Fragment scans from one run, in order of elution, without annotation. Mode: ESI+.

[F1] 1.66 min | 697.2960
M/Z abundance
274.0927 1.00
167.0344 0.30
292.1027 0.29
204.0868 0.29
197.0445 0.24
256.0811 0.19
228.1349 0.19
121.0267 0.18
275.0951 0.17
316.1328 0.17
449.2010 0.15
247.1110 0.15
186.0773 0.14
446.2572 0.14
126.0547 0.13
179.0357 0.13
428.2490 0.13
366.1377 0.12

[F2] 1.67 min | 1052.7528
M/Z abundance
274.0926 1.00
292.1023 0.44
204.0876 0.40
186.0757 0.18
167.0351 0.16
366.1395 0.11
197.0443 0.11
275.0950 0.11
495.1802 0.10
256.0805 0.10
126.0552 0.09
232.0809 0.07
214.0714 0.07
168.0651 0.06
121.0274 0.06
293.1062 0.05
215.0552 0.05
144.0663 0.05

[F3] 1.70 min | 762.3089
M/Z abundance
274.0925 1.00
316.1025 0.49
534.2766 0.42
179.0352 0.35
197.0454 0.35
189.0879 0.31
204.0878 0.28
334.1115 0.25
229.1188 0.23
292.1036 0.22
275.0951 0.20
306.1654 0.19
417.1997 0.19
201.1245 0.18
196.0602 0.16
151.0401 0.16
138.0548 0.15
186.0766 0.15

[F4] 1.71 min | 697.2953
M/Z abundance
274.0927 1.00
197.0461 0.29
292.1025 0.28
167.0358 0.26
204.0872 0.23
186.0764 0.20
316.1344 0.16
449.2042 0.15
126.0564 0.15
203.1046 0.15
446.2628 0.15
228.1335 0.13
247.1120 0.13
256.0798 0.12
366.1417 0.11
275.0936 0.10
116.0716 0.10
179.0335 0.10

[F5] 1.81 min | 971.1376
M/Z abundance
622.0285 1.00
350.1173 0.30
106.0650 0.20
192.0488 0.18
174.0555 0.14
160.0433 0.13
623.0305 0.12
351.1187 0.05
333.0905 0.04
193.0522 0.03
211.0716 0.03
305.0965 0.03
352.1148 0.02
624.0327 0.02
191.0816 0.02
107.0679 0.02
164.0533 0.02
175.0582 0.01

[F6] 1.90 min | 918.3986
M/Z abundance
274.0922 1.00
545.2928 0.39
292.1033 0.32
167.0345 0.20
204.0872 0.19
888.4686 0.14
197.0451 0.13
275.0974 0.12
186.0758 0.12
889.4671 0.11
121.0276 0.11
256.0818 0.10
196.0616 0.08
546.2943 0.08
215.0546 0.08
426.2337 0.08
232.0817 0.07
126.0543 0.07

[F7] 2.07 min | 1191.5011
M/Z abundance
462.2669 1.00
480.2767 0.66
498.2874 0.57
463.2700 0.28
481.2794 0.17
499.2908 0.16
516.2987 0.13
1031.5883 0.10
337.2527 0.10
1013.5778 0.10
1111.5455 0.08
464.2684 0.07
1014.5783 0.07
1032.5886 0.06
1112.5491 0.05
500.2894 0.04
482.2773 0.04
517.3009 0.04

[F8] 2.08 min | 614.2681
M/Z abundance
462.2661 1.00
337.2522 0.36
463.2691 0.28
480.2755 0.15
319.2406 0.11
338.2561 0.11
208.0642 0.11
126.0222 0.10
227.1434 0.08
464.2680 0.08
199.1493 0.05
481.2793 0.04
498.2850 0.04
213.1635 0.04
209.1320 0.03
320.2429 0.03
352.1579 0.03
241.1947 0.03

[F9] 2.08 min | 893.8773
M/Z abundance
462.2662 1.00
480.2760 0.44
463.2693 0.32
498.2859 0.29
337.2519 0.26
481.2792 0.15
499.2893 0.09
464.2679 0.08
338.2572 0.07
516.2975 0.07
319.2423 0.06
500.2877 0.04
126.0205 0.04
301.1181 0.03
208.0644 0.03
478.2670 0.02
517.3024 0.02
482.2747 0.02

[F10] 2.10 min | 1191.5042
M/Z abundance
480.2757 1.00
462.2666 0.94
498.2866 0.70
481.2791 0.32
463.2709 0.28
499.2900 0.20
337.2529 0.18
516.3001 0.13
1031.5867 0.13
482.2785 0.11
1013.5843 0.10
464.2687 0.09
1014.5811 0.08
1032.5962 0.07
338.2553 0.06
1111.5454 0.06
319.2397 0.05
500.2908 0.05

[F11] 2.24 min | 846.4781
M/Z abundance
462.2657 1.00
463.2697 0.31
480.2761 0.29
337.2521 0.28
267.1744 0.14
498.2840 0.12
481.2781 0.10
331.1903 0.08
319.2419 0.07
464.2683 0.07
338.2551 0.07
227.1429 0.06
126.0211 0.05
285.1850 0.04
499.2893 0.04
208.0643 0.04
516.2955 0.04
313.1806 0.03

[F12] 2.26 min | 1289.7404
M/Z abundance
462.2670 1.00
480.2760 0.87
498.2866 0.75
1031.5897 0.46
463.2694 0.37
516.2963 0.36
499.2898 0.25
481.2795 0.24
1032.5930 0.22
517.3010 0.17
1033.5920 0.15
464.2686 0.12
337.2539 0.11
500.2899 0.09
1034.5931 0.06
482.2772 0.06
538.2800 0.04
338.2541 0.04

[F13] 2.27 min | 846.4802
M/Z abundance
462.2657 1.00
463.2697 0.33
337.2525 0.31
480.2770 0.25
267.1747 0.15
498.2859 0.14
481.2818 0.12
464.2726 0.09
338.2543 0.07
208.0641 0.07
126.0221 0.06
319.2458 0.06
516.2952 0.06
331.1879 0.06
482.2798 0.06
313.1779 0.05
499.2880 0.04
209.1316 0.04

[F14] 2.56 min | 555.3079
M/Z abundance
555.3079 1.00
333.2071 0.33
130.0508 0.24
85.0284 0.23
184.0735 0.22
189.1623 0.22
122.0247 0.20
334.2075 0.20
213.1639 0.20
161.1322 0.19
540.2689 0.19
144.1022 0.19
231.1731 0.18
107.0858 0.16
133.1002 0.15
119.0848 0.15
518.2964 0.15
162.0248 0.14

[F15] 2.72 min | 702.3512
M/Z abundance
165.0916 1.00
374.2343 0.25
199.0229 0.23
601.3684 0.20
166.0940 0.16
126.0198 0.13
292.1522 0.09
362.2412 0.08
425.3299 0.08
114.0437 0.07
299.1445 0.07
149.0943 0.07
160.0403 0.07
167.0792 0.06
159.1221 0.06
602.3690 0.06
644.0123 0.06
375.2338 0.06

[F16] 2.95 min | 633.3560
M/Z abundance
633.3571 1.00
91.0554 0.32
130.0497 0.27
85.0284 0.25
504.3059 0.25
171.1143 0.22
145.1033 0.22
169.1026 0.21
165.0914 0.20
144.1016 0.20
123.1151 0.20
147.1190 0.19
183.0680 0.17
132.0908 0.17
146.0311 0.17
159.1185 0.16
255.1783 0.15
107.0861 0.15

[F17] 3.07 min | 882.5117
M/Z abundance
468.3082 1.00
184.0744 0.54
469.3109 0.23
104.1067 0.18
450.2981 0.08
470.3147 0.04
185.0773 0.03
258.1112 0.02
451.3007 0.02
285.2426 0.02

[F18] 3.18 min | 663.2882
M/Z abundance
337.2736 1.00
487.3754 0.83
488.3802 0.25
338.2772 0.22
155.0101 0.21
229.0498 0.12
645.4042 0.09
211.0357 0.08
173.0222 0.08
199.0264 0.06
247.0581 0.06
98.9822 0.06
234.9783 0.06
137.1328 0.05
339.2811 0.05
291.0072 0.05
470.3716 0.05
96.0911 0.05

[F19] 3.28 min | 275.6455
M/Z abundance
184.0750 1.00
104.1067 0.32
190.9659 0.27
216.9785 0.15
112.9900 0.14
188.9275 0.14
149.0113 0.14
167.0213 0.13
228.9778 0.12
208.0060 0.12
131.0037 0.11
254.9971 0.11
136.9311 0.11
256.0098 0.11
172.9511 0.10
123.0754 0.10
198.9661 0.09
131.0911 0.09

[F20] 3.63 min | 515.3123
M/Z abundance
459.2483 1.00
104.1065 0.31
313.2743 0.28
146.9825 0.21
460.2507 0.09
478.3294 0.06
314.2770 0.03
86.0961 0.03
216.9798 0.03
415.2209 0.03
515.3109 0.03
479.3331 0.03
184.0739 0.02
176.9908 0.02
105.1103 0.02
240.1011 0.02
164.9924 0.02
95.0864 0.01

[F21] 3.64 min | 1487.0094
M/Z abundance
496.3406 1.00
991.6724 0.45
497.3439 0.26
992.6761 0.22
184.0740 0.10
104.1071 0.08
993.6800 0.07
498.3453 0.05
478.3293 0.04
599.4379 0.03
510.3573 0.02
994.6827 0.02
600.4412 0.01
1487.0138 0.01

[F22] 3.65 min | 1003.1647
M/Z abundance
496.3387 1.00
518.3209 0.69
104.1067 0.40
184.0741 0.31
497.3425 0.30
459.2481 0.27
519.3259 0.19
991.6672 0.13
460.2498 0.09
478.3283 0.08
992.6725 0.07
498.3409 0.06
520.3271 0.04
510.3543 0.04
508.3487 0.03
185.0810 0.03
479.3264 0.03
258.1026 0.02

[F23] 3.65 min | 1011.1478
M/Z abundance
518.3210 1.00
104.1068 0.40
459.2484 0.38
519.3254 0.18
460.2527 0.07
1011.1503 0.05
496.3384 0.04
510.3548 0.04
762.9778 0.03
86.0959 0.03
515.3152 0.02
520.3290 0.02
184.0746 0.02
763.4760 0.02
105.1105 0.02
511.3574 0.02
515.8143 0.01
599.4353 0.01

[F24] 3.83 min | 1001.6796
M/Z abundance
480.3447 1.00
522.3532 0.94
184.0744 0.72
104.1063 0.56
481.3462 0.29
482.3578 0.25
523.3584 0.23
1001.6942 0.15
504.3429 0.14
181.0261 0.11
510.3586 0.10
544.3403 0.10
518.3172 0.09
185.0780 0.08
545.3322 0.07
502.3362 0.06
519.3209 0.06
524.3606 0.06

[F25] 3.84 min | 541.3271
M/Z abundance
485.2622 1.00
146.9823 0.31
104.1072 0.26
339.2890 0.15
164.9940 0.07
486.2673 0.06
265.2550 0.06
340.2956 0.04
441.2472 0.04
184.0699 0.03
504.3472 0.03
339.2287 0.03
479.4005 0.03
367.2005 0.03
149.0237 0.03
216.9789 0.03
274.0113 0.03
176.9967 0.03

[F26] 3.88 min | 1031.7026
M/Z abundance
522.3546 1.00
510.3545 0.95
184.0742 0.56
511.3592 0.37
523.3592 0.30
104.1073 0.30
1031.7010 0.25
492.3419 0.08
524.3669 0.07
512.3595 0.07
544.3350 0.06
504.3448 0.06
185.0781 0.05
258.1115 0.04
613.4525 0.03
493.3462 0.03
485.2620 0.03
105.1095 0.03

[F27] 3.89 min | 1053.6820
M/Z abundance
544.3354 1.00
532.3374 0.79
104.1061 0.66
485.2661 0.59
522.3566 0.32
1053.6835 0.29
473.2626 0.28
545.3410 0.23
533.3396 0.23
184.0725 0.17
486.2708 0.12
105.1112 0.10
524.3689 0.07
546.3443 0.06
146.9834 0.06
523.3610 0.06
534.3439 0.06
534.2905 0.05

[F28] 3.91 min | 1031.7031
M/Z abundance
522.3534 1.00
510.3551 0.68
184.0743 0.55
104.1070 0.51
511.3590 0.30
544.3363 0.28
523.3616 0.17
1031.7020 0.15
485.2629 0.12
105.1120 0.10
532.3326 0.10
504.3559 0.09
545.3350 0.08
492.3421 0.07
86.0939 0.06
146.9805 0.06
486.2706 0.05
533.3516 0.05

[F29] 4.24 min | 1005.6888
M/Z abundance
184.0742 1.00
524.3694 0.43
525.3722 0.15
526.2847 0.08
185.0767 0.06
506.3628 0.04
546.3492 0.03
341.3049 0.03
487.2771 0.03
527.2874 0.03
526.3742 0.02
146.9838 0.02
522.3522 0.02
504.2987 0.02
547.3453 0.02
506.2935 0.02
104.1068 0.01
464.3162 0.01

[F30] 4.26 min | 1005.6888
M/Z abundance
184.0736 1.00
524.3687 0.83
525.3697 0.19
104.1057 0.13
526.3773 0.12
527.2900 0.11
465.2401 0.09
526.2906 0.09
506.3593 0.08
526.2563 0.07
546.3533 0.07
504.3020 0.07
127.1158 0.06
487.2809 0.06
146.9809 0.05
461.2700 0.05
522.3052 0.05
140.1060 0.05

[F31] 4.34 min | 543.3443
M/Z abundance
487.2787 1.00
104.1066 0.41
341.3056 0.28
146.9827 0.21
488.2799 0.11
506.3612 0.05
184.0725 0.04
342.3057 0.03
164.9930 0.03
443.2529 0.02
216.9789 0.02
240.1021 0.02
176.9949 0.02
86.0962 0.02
477.2210 0.02
507.3638 0.02
513.8028 0.02
180.9586 0.02

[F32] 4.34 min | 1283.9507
M/Z abundance
184.0738 1.00
524.3712 0.38
760.5826 0.28
761.5852 0.12
1283.9498 0.11
525.3734 0.10
104.1071 0.10
758.5683 0.06
185.0764 0.06
506.3571 0.04
546.3530 0.04
759.5630 0.03
762.5851 0.03
1281.9270 0.02
547.3544 0.02
538.3951 0.02
526.3790 0.02
86.0956 0.02

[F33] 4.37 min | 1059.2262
M/Z abundance
524.3697 1.00
546.3539 0.77
104.1059 0.40
184.0737 0.31
525.3723 0.28
547.3568 0.25
487.2791 0.19
1047.7344 0.15
1048.7410 0.09
488.2812 0.08
506.3573 0.06
185.0788 0.06
105.1080 0.05
627.4680 0.05
526.3726 0.04
1049.7531 0.04
547.2797 0.04
489.2800 0.04

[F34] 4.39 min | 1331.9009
M/Z abundance
546.3516 1.00
184.0734 0.43
104.1068 0.29
366.1405 0.28
487.2725 0.28
1069.7172 0.28
547.3575 0.24
524.3726 0.24
185.0804 0.15
783.5642 0.12
146.9805 0.11
808.5873 0.11
86.0955 0.10
367.1424 0.10
488.2856 0.09
747.4986 0.09
627.4518 0.08
754.5413 0.08

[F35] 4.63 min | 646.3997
M/Z abundance
469.3641 1.00
470.3682 0.33
199.0219 0.16
646.4021 0.07
471.3720 0.07
165.0919 0.03
181.0126 0.02
163.0007 0.02
627.3846 0.02
468.3584 0.02
628.3814 0.02
166.0923 0.01
187.0770 0.01
206.1242 0.01
472.3794 0.01
644.3854 0.01

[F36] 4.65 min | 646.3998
M/Z abundance
469.3637 1.00
470.3670 0.28
199.0215 0.12
471.3715 0.06
165.0920 0.06
646.4006 0.05
181.0080 0.04
627.3804 0.03
187.0784 0.03
166.0927 0.02
305.2863 0.02
451.3575 0.02
452.3616 0.02
512.3800 0.02
167.0969 0.02
157.0118 0.02
468.3637 0.01
472.3628 0.01

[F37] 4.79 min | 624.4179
M/Z abundance
622.0286 1.00
165.0919 0.28
540.0066 0.16
558.0167 0.07
477.9896 0.06
393.9690 0.04
475.9971 0.04
541.0085 0.03
166.0938 0.03
455.9887 0.03
331.9549 0.03
415.9727 0.03
269.9380 0.02
413.9775 0.02
559.0204 0.02
289.9431 0.02
395.9681 0.02
248.9848 0.01

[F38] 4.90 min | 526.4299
M/Z abundance
184.0740 1.00
133.0852 0.25
104.1060 0.23
177.1147 0.20
89.0577 0.18
327.1978 0.16
185.0731 0.10
239.1485 0.10
524.3812 0.10
186.0795 0.09
124.9992 0.07
341.3116 0.07
181.0111 0.06
355.2113 0.05
90.0593 0.05
98.9862 0.05
173.9309 0.05
221.1357 0.05

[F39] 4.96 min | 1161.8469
M/Z abundance
782.5660 1.00
783.5656 0.48
146.9820 0.37
599.5022 0.29
723.4956 0.21
724.4923 0.20
780.5488 0.16
184.0748 0.15
781.5424 0.14
785.5859 0.14
725.4915 0.10
784.5747 0.09
600.4921 0.08
110.1060 0.08
722.4387 0.07
601.5114 0.07
577.5210 0.06
123.1177 0.06

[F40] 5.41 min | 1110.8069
M/Z abundance
782.5656 1.00
783.5696 0.44
723.4910 0.43
146.9820 0.36
599.4979 0.22
724.4952 0.15
784.5712 0.12
780.5496 0.11
577.5177 0.09
164.9939 0.08
600.5026 0.08
781.5462 0.07
721.4719 0.06
86.0954 0.06
578.5172 0.04
785.5682 0.04
725.4976 0.03
723.3224 0.03

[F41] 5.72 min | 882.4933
M/Z abundance
305.9822 1.00
306.9751 0.26
184.0718 0.18
146.9854 0.17
307.9723 0.14
882.5048 0.14
303.9827 0.12
119.0877 0.12
264.2704 0.12
265.2554 0.12
603.5465 0.11
283.0184 0.11
151.1145 0.10
104.1091 0.10
289.9814 0.10
346.0092 0.09
314.9359 0.09
265.1484 0.09

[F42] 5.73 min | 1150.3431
M/Z abundance
184.0746 1.00
782.5667 0.25
783.5664 0.22
721.4747 0.15
723.4966 0.13
146.9802 0.13
185.0780 0.12
758.5704 0.11
780.5567 0.11
722.4747 0.10
600.5075 0.08
784.5651 0.08
806.5649 0.08
577.5433 0.07
598.4795 0.07
761.5842 0.07
109.0886 0.06
125.0010 0.06

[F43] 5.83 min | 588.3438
M/Z abundance
106.0647 1.00
174.0526 0.10
256.2598 0.10
344.2917 0.10
133.1030 0.10
207.1404 0.08
107.0688 0.08
289.9480 0.07
107.0526 0.07
475.9972 0.07
160.0435 0.07
185.0852 0.07
164.0472 0.07
146.9780 0.06
459.2524 0.06
413.9749 0.05
557.9903 0.05
586.0468 0.05

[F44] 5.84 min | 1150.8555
M/Z abundance
184.0726 1.00
146.9824 0.27
780.5459 0.22
783.5658 0.21
782.5653 0.21
760.5853 0.20
781.5552 0.18
721.4682 0.17
723.4980 0.17
758.5663 0.13
761.5814 0.11
759.5724 0.11
754.5339 0.10
599.4962 0.10
186.0767 0.09
785.5721 0.09
138.0580 0.08
780.4357 0.08

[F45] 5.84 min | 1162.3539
M/Z abundance
184.0738 1.00
780.5466 0.75
782.5635 0.63
783.5704 0.49
146.9829 0.49
723.4904 0.39
781.5514 0.28
721.4791 0.21
597.4843 0.20
724.4905 0.19
599.4982 0.18
758.5680 0.17
784.5867 0.17
598.4830 0.15
760.5890 0.13
808.5862 0.13
807.5773 0.13
86.0935 0.12

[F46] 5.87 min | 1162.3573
M/Z abundance
780.5515 1.00
184.0739 0.98
782.5668 0.63
146.9828 0.44
781.5532 0.41
783.5668 0.40
721.4819 0.35
599.4926 0.24
597.4869 0.20
723.5034 0.17
597.4730 0.17
86.0974 0.16
760.5664 0.15
722.4799 0.14
757.5751 0.14
198.0905 0.13
600.4861 0.13
724.4982 0.13

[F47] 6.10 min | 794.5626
M/Z abundance
184.0745 1.00
146.9824 0.36
162.9522 0.14
611.4882 0.13
186.0753 0.10
794.5641 0.09
747.4858 0.07
589.5182 0.07
738.4503 0.07
339.2906 0.07
185.0762 0.06
86.0973 0.06
749.4939 0.06
782.5574 0.06
223.0844 0.05
269.1841 0.05
577.5052 0.05
625.5166 0.05

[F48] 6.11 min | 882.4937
M/Z abundance
305.9814 1.00
306.9821 0.24
880.4721 0.18
882.4859 0.14
283.0243 0.08
342.7052 0.07
260.9430 0.06
285.0035 0.06
91.0503 0.06
303.9796 0.06
277.9650 0.06
189.1515 0.05
483.2714 0.05
322.0166 0.05
206.0554 0.05
290.9586 0.05
551.2047 0.05
159.0896 0.05

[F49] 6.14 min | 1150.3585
M/Z abundance
184.0733 1.00
782.5629 0.16
780.5497 0.13
758.5614 0.11
760.5859 0.10
146.9832 0.09
723.4923 0.09
783.5756 0.09
761.5964 0.08
721.4726 0.07
759.5696 0.07
597.4852 0.07
164.9855 0.07
185.0799 0.06
755.5306 0.06
781.5449 0.06
198.0884 0.05
599.5020 0.05

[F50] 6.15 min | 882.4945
M/Z abundance
305.9808 1.00
306.9848 0.17
307.9813 0.12
882.4837 0.09
184.0741 0.08
104.1074 0.08
289.9808 0.08
284.0019 0.08
303.9878 0.07
305.9349 0.07
246.9082 0.07
880.4696 0.06
313.2698 0.06
146.9812 0.05
467.2357 0.05
87.0962 0.04
441.2554 0.04
346.8986 0.04

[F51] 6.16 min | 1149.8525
M/Z abundance
184.0741 1.00
780.5491 0.22
146.9822 0.15
781.5526 0.15
782.5665 0.13
758.5704 0.12
721.4672 0.11
185.0826 0.11
759.5643 0.10
760.5844 0.09
723.4941 0.09
597.4912 0.08
577.5107 0.07
783.5549 0.06
86.0955 0.06
599.4931 0.06
600.4937 0.06
761.5889 0.05

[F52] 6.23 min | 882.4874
M/Z abundance
305.9807 1.00
307.9825 0.14
184.0737 0.13
882.4944 0.11
880.4809 0.09
283.9942 0.07
146.9807 0.07
306.9821 0.06
289.9882 0.06
153.0767 0.05
104.1077 0.04
283.0283 0.04
357.2296 0.04
422.2144 0.04
111.1154 0.04
90.0517 0.04
305.8840 0.04
571.4586 0.04

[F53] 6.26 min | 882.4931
M/Z abundance
305.9808 1.00
306.9814 0.27
880.4750 0.18
305.8771 0.14
882.4836 0.12
307.9781 0.10
577.5209 0.10
104.1099 0.09
459.2476 0.07
303.9827 0.07
810.5692 0.07
233.1627 0.06
86.0955 0.06
270.0038 0.06
297.0055 0.06
282.2745 0.06
284.0026 0.06
304.9548 0.05

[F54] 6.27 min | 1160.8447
M/Z abundance
184.0742 1.00
780.5497 0.48
146.9805 0.42
782.5627 0.38
783.5640 0.27
723.5055 0.24
597.4879 0.24
781.5521 0.22
759.5613 0.21
721.4772 0.20
806.5870 0.17
722.4871 0.17
198.0829 0.16
239.2346 0.16
164.9927 0.15
600.5283 0.14
808.5941 0.13
185.0752 0.13

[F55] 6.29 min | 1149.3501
M/Z abundance
184.0738 1.00
782.5654 0.20
780.5432 0.18
783.5543 0.10
146.9823 0.10
722.4781 0.08
758.5663 0.08
781.5496 0.08
759.5798 0.07
723.4925 0.07
721.4806 0.06
760.5891 0.06
597.4774 0.05
724.4547 0.05
755.5505 0.05
125.0023 0.04
768.5432 0.04
760.5038 0.04

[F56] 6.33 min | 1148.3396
M/Z abundance
184.0738 1.00
782.5667 0.25
758.5687 0.19
146.9821 0.18
780.5502 0.14
759.5704 0.11
781.5541 0.10
185.0799 0.09
760.5804 0.08
599.5051 0.07
86.0954 0.07
721.4537 0.06
768.5443 0.06
724.5043 0.06
783.5615 0.06
761.5884 0.05
95.0903 0.05
722.4760 0.04

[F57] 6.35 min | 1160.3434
M/Z abundance
780.5509 1.00
184.0736 0.97
146.9821 0.87
782.5651 0.48
723.4871 0.32
781.5534 0.26
721.4776 0.25
783.5679 0.25
577.5235 0.23
597.4821 0.18
86.0958 0.17
758.5645 0.15
599.4962 0.15
164.9933 0.14
722.4759 0.14
784.5791 0.13
198.0901 0.11
760.5796 0.11

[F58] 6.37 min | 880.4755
M/Z abundance
305.9813 1.00
306.9836 0.32
880.4738 0.26
284.0020 0.22
268.0034 0.12
303.9846 0.11
284.9975 0.10
780.5462 0.10
265.2553 0.10
577.5283 0.09
313.2797 0.08
184.0722 0.08
322.0113 0.08
624.2217 0.07
307.9745 0.07
282.2881 0.06
861.5084 0.06
481.2298 0.06

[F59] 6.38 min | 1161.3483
M/Z abundance
184.0732 1.00
780.5547 0.49
782.5612 0.36
783.5704 0.28
781.5579 0.25
723.4897 0.18
146.9829 0.16
597.4874 0.16
784.5790 0.16
721.4766 0.16
724.4949 0.14
760.5930 0.14
599.4991 0.13
575.5067 0.13
722.4770 0.12
185.0808 0.11
758.5721 0.09
759.5728 0.09

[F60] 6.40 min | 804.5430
M/Z abundance
184.0736 1.00
146.9831 0.66
623.4977 0.38
747.4987 0.26
625.5161 0.16
624.5059 0.14
749.5019 0.12
86.0970 0.11
601.5202 0.10
804.5328 0.09
748.4957 0.08
621.4937 0.06
104.1079 0.05
603.5364 0.05
602.5129 0.04
622.4915 0.04
465.2444 0.04
126.0257 0.04

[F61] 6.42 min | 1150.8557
M/Z abundance
184.0740 1.00
780.5450 0.29
146.9825 0.16
782.5654 0.13
760.5827 0.12
781.5534 0.10
761.5896 0.10
185.0791 0.09
721.4738 0.08
758.5714 0.08
724.4946 0.08
784.5596 0.07
198.0929 0.07
597.4839 0.07
723.4861 0.07
759.5751 0.07
783.5732 0.06
722.4894 0.05

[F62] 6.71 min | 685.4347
M/Z abundance
685.4359 1.00
553.3323 0.07
282.2822 0.07
300.2915 0.05
283.2813 0.05
184.0746 0.04
373.2085 0.04
322.7083 0.03
552.3338 0.03
679.4656 0.03
429.1131 0.03
107.0906 0.03
610.3780 0.03
447.2894 0.03
351.2318 0.03
598.3785 0.03
365.2838 0.03
435.8218 0.03

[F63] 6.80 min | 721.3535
M/Z abundance
721.3553 1.00
184.0742 0.96
120.0872 0.14
241.8011 0.08
283.2759 0.08
682.4468 0.08
122.0307 0.08
177.1153 0.07
225.1237 0.07
170.1173 0.07
385.1945 0.07
496.3344 0.07
704.3869 0.07
119.0857 0.07
234.1796 0.07
698.4951 0.07
157.1191 0.06
199.1145 0.06

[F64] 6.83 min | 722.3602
M/Z abundance
722.3595 1.00
184.0737 0.93
185.0751 0.21
184.8926 0.19
685.4133 0.16
355.2455 0.14
720.3815 0.13
137.1285 0.13
282.2079 0.13
111.0378 0.12
325.1313 0.12
98.1105 0.11
540.3614 0.11
569.3190 0.11
631.4819 0.11
161.1157 0.11
184.0352 0.11
447.3018 0.10

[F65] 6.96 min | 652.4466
M/Z abundance
218.1551 1.00
435.3004 0.77
436.3041 0.25
219.1579 0.17
264.2682 0.09
437.3122 0.05
282.2755 0.04
636.4374 0.03
649.4726 0.03
608.4278 0.03
162.0937 0.02
259.1545 0.02
202.1253 0.02
178.0574 0.02
178.1259 0.02
435.5018 0.02
224.2401 0.02
275.1701 0.02

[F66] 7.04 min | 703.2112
M/Z abundance
355.0690 1.00
299.0627 0.78
223.0645 0.70
359.0278 0.57
225.0435 0.36
356.0704 0.36
357.0647 0.33
371.1011 0.32
285.0089 0.31
373.0787 0.24
360.0294 0.23
300.0652 0.22
361.0307 0.20
429.0871 0.18
167.0552 0.18
341.0189 0.17
224.0641 0.16
266.9977 0.14

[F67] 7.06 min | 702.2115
M/Z abundance
355.0695 1.00
359.0262 0.93
299.0615 0.78
225.0436 0.57
285.0081 0.49
356.0702 0.49
223.0629 0.43
167.0567 0.39
303.0196 0.31
360.0294 0.29
341.0192 0.25
371.0968 0.25
373.0845 0.24
429.0890 0.21
267.0002 0.20
300.0598 0.20
226.0460 0.17
281.0533 0.16

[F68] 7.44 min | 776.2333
M/Z abundance
355.0705 1.00
299.0608 0.69
223.0637 0.45
356.0707 0.41
359.0281 0.36
225.0434 0.29
371.1014 0.29
300.0641 0.28
357.0688 0.28
285.0125 0.26
429.0894 0.24
303.0204 0.24
373.0828 0.23
281.0517 0.22
360.0270 0.18
167.0561 0.17
372.1016 0.17
341.0157 0.16

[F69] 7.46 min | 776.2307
M/Z abundance
355.0709 1.00
359.0283 0.57
299.0602 0.50
223.0645 0.50
371.1011 0.34
285.0109 0.31
225.0436 0.30
167.0569 0.27
356.0728 0.27
281.0520 0.21
429.0900 0.21
184.0743 0.20
341.0174 0.19
361.0307 0.16
301.0592 0.15
372.1020 0.14
445.1245 0.13
300.0643 0.12

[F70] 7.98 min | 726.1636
M/Z abundance
726.1744 1.00
233.1738 0.32
496.8409 0.29
554.3661 0.29
467.3123 0.29
447.2885 0.25
496.3436 0.25
621.4158 0.25
226.9534 0.24
117.0894 0.23
339.2964 0.23
349.1984 0.23
563.3603 0.23
679.4384 0.22
554.8799 0.21
175.1623 0.20
719.4814 0.20
468.3256 0.18

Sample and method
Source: Mus musculus
Instrument: impact
Material: feces
Genotype: ApoE knockout
Data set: ApoE-Knockout Mice Hypoxia Antibiotics
Tags: Fecal, Mouse, Hypoxia
